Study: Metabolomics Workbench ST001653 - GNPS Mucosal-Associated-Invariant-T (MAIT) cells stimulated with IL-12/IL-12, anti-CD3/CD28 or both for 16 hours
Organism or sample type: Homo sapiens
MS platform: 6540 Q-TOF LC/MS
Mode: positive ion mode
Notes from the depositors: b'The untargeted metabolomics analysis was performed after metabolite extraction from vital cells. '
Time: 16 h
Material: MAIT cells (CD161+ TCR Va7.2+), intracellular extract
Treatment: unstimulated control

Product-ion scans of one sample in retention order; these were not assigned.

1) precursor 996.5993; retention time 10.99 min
996.5966:1000
216.1220:243
977.1017:242
935.6822:146
644.9086:122
939.1101:109
961.2625:109
936.2118:107
849.0804:84
298.2008:84
923.2375:72
962.8721:68
485.2741:67
845.1608:66
699.3945:64
782.4671:61
898.9727:49
642.9818:49
943.6908:47
876.7226:47
880.6100:45
93.0925:40
911.3790:38
341.1273:36
722.5924:34
974.0300:31
852.7888:31
965.0963:30
974.3557:30
962.5899:27
981.8427:27
990.8956:25
391.1690:24
910.6363:24
868.6534:23
977.2174:22

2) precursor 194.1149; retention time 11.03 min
135.0434:1000
135.1137:754
122.9691:406
67.9435:265
101.9368:95
135.1665:59
122.9967:50

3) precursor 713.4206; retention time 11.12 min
713.4207:1000
216.1239:240
499.3008:89
298.2007:70
299.2005:66
123.1155:51
500.2983:33
537.8735:32
581.3707:27
697.9026:25
216.1629:23
370.2349:22
628.7316:22
306.1700:20
578.7943:18
636.0735:16
696.6434:16
661.5861:12
81.0709:12
298.8397:12
696.6791:10
500.9703:9
445.3752:9

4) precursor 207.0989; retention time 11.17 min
149.9063:1000
94.0634:714
145.0519:612
98.9736:454
190.9991:425
81.9491:362
145.1290:117
94.0891:84
145.1442:48
81.9822:39
94.1160:32

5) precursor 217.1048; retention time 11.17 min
94.0657:1000
84.9600:847
154.9406:843
217.1043:559
136.9179:444
98.0215:301
177.9557:268
177.9800:115
154.9753:49

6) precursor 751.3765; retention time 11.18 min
751.3730:1000
84.0810:465
712.3696:413
568.9722:276
638.9312:271
216.9237:245
371.2548:236
485.2830:196
342.2252:193
702.8599:138
620.7454:138
700.7075:129
697.6364:112
507.6793:110
581.3758:100
472.9406:89
289.3268:88
583.5847:83
582.3915:68
745.2930:62
291.0526:60
497.9915:59
590.6579:55
543.7786:55
384.9691:53
720.4522:50
637.8309:47
583.1724:45
485.3235:44
718.4999:35
621.6013:34
216.9577:34
597.6959:33
472.9636:32
749.6209:31
124.8522:31

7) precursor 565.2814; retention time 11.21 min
565.2806:1000
284.1853:39
467.3448:35
485.2884:34
166.1570:28
441.0033:26
216.1228:24
167.1540:23
452.8035:22
217.1278:21
519.2038:21
325.7200:20
365.2302:19
512.7535:18
285.1762:18
446.2444:18
84.0798:16
366.1864:15
385.2551:15
511.7438:14
157.1316:14
486.2865:14
549.6534:13
532.8354:12
474.7409:11
512.8052:11
480.9878:11
226.9530:11
499.9753:11
549.6755:11

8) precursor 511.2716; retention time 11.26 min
511.2701:1000
72.0807:600
123.1157:450
124.1195:435
354.2524:284
308.8636:239
110.0731:214
393.9540:211
426.2701:193
480.2431:188
353.7472:182
502.2605:179
286.1052:174
325.7200:168
328.9851:162
251.0105:152
338.9446:140
461.1756:128
481.4291:110
481.4901:109
102.0892:106
442.8021:104
382.9935:95
426.2896:90
493.0804:86
285.1872:79
357.1164:77
465.3366:71
464.8224:67
284.1832:58
242.9232:58
493.4425:41
464.2854:35
376.9793:31

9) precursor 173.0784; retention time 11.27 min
97.9663:1000
130.9389:838
111.8485:681
86.9547:402
102.9413:382
76.0413:374
116.0549:371
101.9368:253
72.9350:247
96.9593:151
97.0924:76
101.9491:65
73.0931:62

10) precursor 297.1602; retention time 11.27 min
202.1063:1000
245.1435:340
84.9607:295
181.0819:285
85.0638:282
145.0475:281
262.9779:269
124.1189:261
184.8710:235
198.1452:219
81.0558:182
170.9245:179
134.1056:138
260.1118:136
213.0695:107
133.0834:106
237.0744:104
232.0601:101
101.0186:78
250.1551:65
204.8854:63
221.2043:57
193.2266:54
85.0852:39
273.9094:35
253.1849:33
202.1714:32
226.8017:31

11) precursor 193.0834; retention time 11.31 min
162.1121:1000
91.0547:831
122.9652:695
176.9620:635
178.0593:282
80.0471:201
122.9766:177
162.1507:96
91.0960:76
91.0860:37

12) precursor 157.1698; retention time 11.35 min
157.1675:1000
90.9753:365
72.9856:348
63.0003:281
96.9641:235
72.9370:229
135.9411:201
60.9855:163
63.0212:38
91.0089:32
75.0986:26
72.9617:26
72.9053:19

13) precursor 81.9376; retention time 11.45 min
81.9358:1000
80.2868:86

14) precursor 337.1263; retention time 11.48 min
202.1063:1000
222.9309:749
337.1246:748
124.1192:659
164.9276:546
284.1851:493
216.1229:472
123.1178:396
221.1603:387
93.0683:380
204.9808:371
302.1911:363
313.2166:343
247.1138:307
147.0294:296
320.7816:208
180.0625:207
85.0634:203
220.1458:202
181.0512:197
144.0678:182
220.8799:172
247.1304:144
281.1408:141
79.9346:121
123.8612:105
164.9530:104
102.0914:103
183.0077:97
220.2535:81
325.2204:71

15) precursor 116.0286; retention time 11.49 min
72.9860:1000
76.9964:485
70.0627:333
99.0249:130
73.0182:43

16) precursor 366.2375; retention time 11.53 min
366.2379:1000
143.0944:771
202.1055:725
268.2041:633
123.1152:625
176.0900:538
216.1221:457
184.1338:392
84.0812:364
207.0573:342
321.1160:295
282.8557:284
264.1821:265
133.0645:261
165.0530:259
251.1251:241
194.1263:237
84.0428:226
286.8909:222
238.1417:220
294.2158:205
222.8748:201
96.0795:192
229.1289:188
233.0657:175
107.0577:161
198.1471:150
228.1444:118
230.1037:95
335.1902:94
223.0882:84
293.8853:82
216.2498:58
349.6799:50
216.1829:46
184.1738:38

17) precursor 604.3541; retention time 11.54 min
533.3331:1000
587.3262:780
99.0437:771
133.0853:674
533.8279:498
170.1528:460
335.2276:423
432.7802:415
216.1221:386
425.7718:361
177.1085:347
604.3558:329
137.0558:301
73.0645:300
89.0581:299
426.2778:299
498.5884:293
397.2648:277
513.8378:262
598.3740:248
538.0154:243
327.7104:242
424.7647:241
588.3392:231
173.0786:221
142.1235:217
221.1371:214
70.0640:213
369.2730:196
80.9469:194
451.3095:191
575.8646:179
287.1472:172
534.3327:170
594.3774:166
285.1725:164

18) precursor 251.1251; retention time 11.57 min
251.1224:1000
113.0585:997
84.9583:992
141.0211:782
158.8986:743
193.0830:659
166.0878:604
154.0443:444
233.1137:444
106.0623:318
190.7713:206
113.0873:91
158.9257:83
166.1309:47
211.0574:47
233.1591:47
85.0020:42
158.9547:41

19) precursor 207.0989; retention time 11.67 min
146.0505:1000
121.9536:929
202.1044:762
149.0233:360
120.9521:271
131.0860:251
202.1319:166
121.9829:157
146.0850:151
131.1002:101
98.0647:58
122.0022:51
149.0561:44

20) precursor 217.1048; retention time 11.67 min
62.9807:1000
217.1037:953
60.0457:715
89.0334:705
111.0436:670
177.9588:548
147.0221:352
82.9425:311
165.0878:267
136.0597:266
121.9878:214
155.0668:199
99.9419:180
136.9276:149
80.9491:122
76.9310:91
63.0891:84
60.0740:60
111.0872:55
177.9992:47
147.0502:36
165.1258:34

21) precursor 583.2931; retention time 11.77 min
583.2922:1000
495.9749:113
82.9461:105
89.0583:99
381.1508:95
84.0461:90
166.1565:88
149.0164:80
171.1109:80
123.1172:68
548.1847:67
298.1615:58
520.7359:53
376.8293:48
201.1644:43
334.7218:37
414.8198:36
353.6664:34
68.8925:33
481.8689:32
482.2299:32
70.0639:32
567.0298:25
463.7481:24
327.2290:24
575.6397:20
437.2808:18

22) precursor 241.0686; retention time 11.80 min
84.0794:1000
123.1271:849
110.9746:745
209.1142:673
160.9851:657
159.0655:613
152.8310:593
107.0842:569
82.0731:491
140.1405:472
151.0308:301
168.1369:248
106.9506:224
172.8610:213
130.8890:168
197.8907:153
82.0929:116
140.1626:111
161.0188:93
168.0261:87
111.0063:85
137.0620:58
111.0173:53
181.0758:49
194.1305:45
172.8888:40
128.1178:32
209.1788:32

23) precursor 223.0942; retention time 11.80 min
149.0227:1000
151.9227:510
223.0920:384
79.0518:353
123.0806:348
99.0458:345
155.0585:203
132.9954:141
151.0439:130
97.9442:93
163.8477:73
167.1370:43
80.9878:42
149.0772:42

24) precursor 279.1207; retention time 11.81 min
151.0325:1000
279.1236:729
191.1010:692
151.9215:529
123.1167:514
198.9356:467
165.1237:364
170.8676:214
237.1053:203
182.1212:189
175.8613:165
265.1813:126
151.0568:121
190.1328:95
175.8750:90
215.2734:67
152.1333:66
151.0805:60
250.1108:55
198.9934:51

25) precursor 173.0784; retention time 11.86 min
96.9597:1000
100.9313:458
133.9267:352
97.9690:339
124.9604:164
85.9447:144
145.0734:130
101.0784:47
132.0390:46

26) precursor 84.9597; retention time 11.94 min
77.9400:1000
78.9180:140

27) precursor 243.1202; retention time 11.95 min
124.1178:1000
160.9890:819
84.9601:726
101.0210:700
202.1071:652
62.0578:632
62.9819:591
106.0623:433
161.9946:368
123.0781:289
105.0331:276
117.1083:165
116.9975:149
101.0462:105
165.2001:85
124.1570:75
63.0029:56
202.1665:52
225.2326:44
101.0679:44

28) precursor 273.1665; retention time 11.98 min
273.1676:1000
258.8938:231
189.9711:206
133.0850:186
79.0525:172
116.0699:160
143.0003:154
149.9212:150
151.8647:112
221.1162:71
258.9299:52
74.9028:32
74.0590:29
116.1036:21
258.9637:20
190.0368:17
79.0856:13
129.8563:8

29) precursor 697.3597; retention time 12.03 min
697.3596:1000
96.9211:45
640.2461:41
599.6245:37
645.6609:31
364.0005:29
576.3664:27
614.3411:24
652.2955:24
665.3480:24
397.9229:23
70.0651:23
90.9739:23
380.9211:20
558.7850:18
363.0123:18
566.7569:17
630.7446:16
407.1660:15
582.8450:14
424.7143:13
296.9394:12
680.2418:11
252.2667:11
525.0627:11
677.8912:11
695.5612:10
652.8633:9
607.1739:9
679.6866:9
493.8774:9
651.6606:9
655.3226:9
201.1243:9

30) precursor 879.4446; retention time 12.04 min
879.4427:1000
725.4244:283
298.2007:151
778.2144:102
805.1244:66
835.6810:60
795.5019:54
99.0422:48
442.2369:47
490.3870:45
753.0565:44
778.4826:42
774.7502:39
486.1351:35
808.7282:34
754.7771:29
843.5665:29
759.3038:28
752.7798:24
449.3565:23
810.6888:22
557.2993:19
746.7688:19
876.8868:18
676.6236:18
752.8177:17
243.0536:15
602.1009:14
298.7340:14
